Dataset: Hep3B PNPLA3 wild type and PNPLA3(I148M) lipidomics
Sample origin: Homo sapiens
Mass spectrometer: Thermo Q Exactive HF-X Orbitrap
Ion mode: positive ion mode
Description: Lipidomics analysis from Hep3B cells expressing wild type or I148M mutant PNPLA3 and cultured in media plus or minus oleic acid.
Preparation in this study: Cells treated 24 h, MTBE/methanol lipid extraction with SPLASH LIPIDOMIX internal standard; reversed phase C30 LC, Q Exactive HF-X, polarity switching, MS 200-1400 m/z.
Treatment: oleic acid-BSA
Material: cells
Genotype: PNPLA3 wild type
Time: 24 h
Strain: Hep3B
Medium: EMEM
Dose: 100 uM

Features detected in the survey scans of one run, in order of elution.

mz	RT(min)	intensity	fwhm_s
1616.5336	22.39	7.1e5	5
287.2732	22.39	6.4e5	4
509.4747	22.39	5.8e5	18
1641.5443	22.40	1.7e6	5
537.5355	22.40	6.9e5	192
1006.8614	22.40	6.0e5	14
1012.9268	22.41	2.5e6	5
603.5347	22.41	2.3e6	6
214.4489	22.41	7.8e5	9
1363.2944	22.41	7.6e5	5
1646.4976	22.41	7.5e5	5
247.2269	22.41	5.8e5	10
1044.9528	22.43	7.2e6	11
689.6444	22.43	5.8e6	6
1009.8561	22.43	4.6e6	11
1031.9752	22.43	1.4e6	13
1959.8230	22.43	1.3e6	5
546.2853	22.43	8.0e5	187
1092.9904	22.43	7.3e5	7
1615.5262	22.43	6.7e5	5
708.6091	22.43	6.5e5	178
1933.8049	22.45	2.0e6	4
352.2458	22.45	8.2e5	139
945.9018	22.45	5.6e5	22
1018.9374	22.46	6.0e6	5
663.6298	22.46	2.9e6	7
577.5190	22.46	2.3e6	5
1907.7888	22.46	1.2e6	4
954.2323	22.46	7.1e5	8
971.7100	22.46	6.5e5	5
1006.9640	22.46	5.1e5	5
849.7738	22.48	6.0e5	87
1028.9599	22.49	7.5e6	6
906.8852	22.49	1.1e6	6
957.8251	22.51	7.5e5	5
551.5037	22.51	6.7e5	6
941.8514	22.52	3.3e6	6
993.9313	22.52	1.1e6	5
826.7434	22.54	1.4e6	5
760.6896	22.57	7.5e5	17
998.8919	22.62	1.0e6	6
1007.8996	22.63	1.7e6	7
1058.9683	22.63	1.1e6	6
1023.8728	22.63	6.4e5	5
703.6544	22.65	9.3e5	191
211.1329	22.65	8.2e5	190
946.9166	22.66	3.4e6	6
750.7128	22.66	2.8e6	6
1483.3916	22.66	1.3e6	5
981.8842	22.68	1.3e6	6
1032.9519	22.68	7.3e5	6
1047.9297	22.69	1.7e6	6
1069.9890	22.69	1.4e6	8
1099.0006	22.69	9.2e5	6
647.6336	22.71	1.7e6	7
1068.9891	22.71	8.6e5	11
925.8556	22.71	7.4e5	5
1263.1877	22.71	6.9e5	6
920.9009	22.72	7.0e6	6
950.9116	22.72	4.7e6	6
577.5188	22.72	8.1e5	7
621.6196	22.74	9.9e5	8
1212.9899	22.75	1.4e6	6
1436.3121	22.77	2.1e6	6
780.7232	22.77	9.3e5	6
1076.0150	22.77	9.2e5	5
760.6756	22.77	8.4e5	19
752.7123	22.77	5.3e5	7
894.8847	22.79	1.9e6	6
874.7862	22.79	1.1e6	120
776.7281	22.80	1.3e6	6
1457.3754	22.80	9.4e5	8
1021.9136	22.86	4.3e6	6
1072.9841	22.86	2.3e6	6
1037.8877	22.86	1.6e6	6
603.5350	22.86	7.0e5	6
717.6736	22.88	8.8e5	8
1057.9919	22.88	6.7e5	8
717.6123	22.89	9.4e5	166
1056.9906	22.89	6.3e5	8
995.8985	22.91	4.1e6	6
1046.9691	22.91	2.3e6	7
1011.8688	22.91	1.3e6	6
1032.9825	22.92	7.5e5	17
691.6611	22.94	5.6e5	7
1379.3292	22.96	7.9e5	4
934.9160	22.96	7.8e5	6
1021.9603	22.97	5.8e5	7
969.8834	22.99	1.5e6	7
1030.9751	23.06	1.7e6	13
1071.0056	23.11	2.5e6	6
1004.9584	23.14	2.1e6	8
1331.2507	23.19	1.0e6	6
1241.0212	23.19	5.4e5	6
948.9314	23.22	1.2e6	7
778.7447	23.22	9.1e5	6
978.9424	23.23	1.3e6	7
1044.9897	23.31	3.6e6	13
760.6758	23.33	8.1e5	18
779.7393	23.34	1.3e6	6
808.7541	23.34	1.1e6	6
1104.0456	23.34	1.0e6	5
1470.3949	23.34	8.8e5	5
758.6778	23.34	6.5e5	112
243.2110	23.34	5.2e5	5
1492.3724	23.36	2.4e6	6
757.6847	23.36	8.8e5	6
1514.4357	23.36	6.8e5	7
257.2264	23.36	5.0e5	5
1018.9738	23.40	4.7e6	9
1281.0527	23.40	1.9e6	6
992.9578	23.51	3.4e6	6
369.3516	23.60	1.8e6	10
1099.0363	23.62	5.3e5	7
1399.3137	23.73	5.7e5	7
1073.0203	23.77	6.6e5	10
369.3516	24.02	5.9e6	7
1543.4855	24.02	2.8e6	5
780.7592	24.02	2.3e6	6
760.6762	24.02	6.7e5	9
285.1309	24.18	5.4e5	157
663.6398	24.23	7.4e5	147
369.3516	24.33	2.8e6	6
1491.4529	24.34	7.7e5	6
986.8833	24.42	5.5e5	159
760.6893	24.57	9.3e5	131
234.0973	24.64	1.3e6	184
761.6980	24.65	5.7e5	96
271.1516	24.80	1.7e6	184
1027.9119	24.99	9.6e5	169
217.1047	25.01	1.3e6	161
707.6058	25.01	1.1e6	194
441.2978	25.01	5.8e5	108
213.0870	25.03	1.3e6	4
226.9516	25.04	5.0e6	5
294.9390	25.04	1.5e6	5
362.9264	25.04	1.3e6	5
430.9139	25.04	1.1e6	5
242.9256	25.04	8.6e5	5
498.9013	25.04	7.0e5	5
356.9093	25.04	6.4e5	6
215.1254	25.04	5.4e5	110
288.9221	25.06	1.3e6	6
272.9444	25.06	9.6e5	6
907.7729	25.06	8.6e5	4
220.9348	25.06	7.7e5	7
923.7465	25.06	6.4e5	4
881.7568	25.06	6.1e5	4
340.9319	25.06	5.6e5	5
204.9572	25.06	5.5e5	5
230.1239	25.07	1.7e6	7
249.1548	25.07	1.0e6	7
211.0928	25.09	6.3e5	9
265.1324	25.09	6.2e5	13
246.1014	25.15	3.0e6	11
205.0749	25.15	6.7e5	13
227.0704	25.17	4.4e6	15
285.2173	25.17	5.5e5	8
316.0017	25.18	7.4e5	14
208.0395	25.29	1.9e6	25
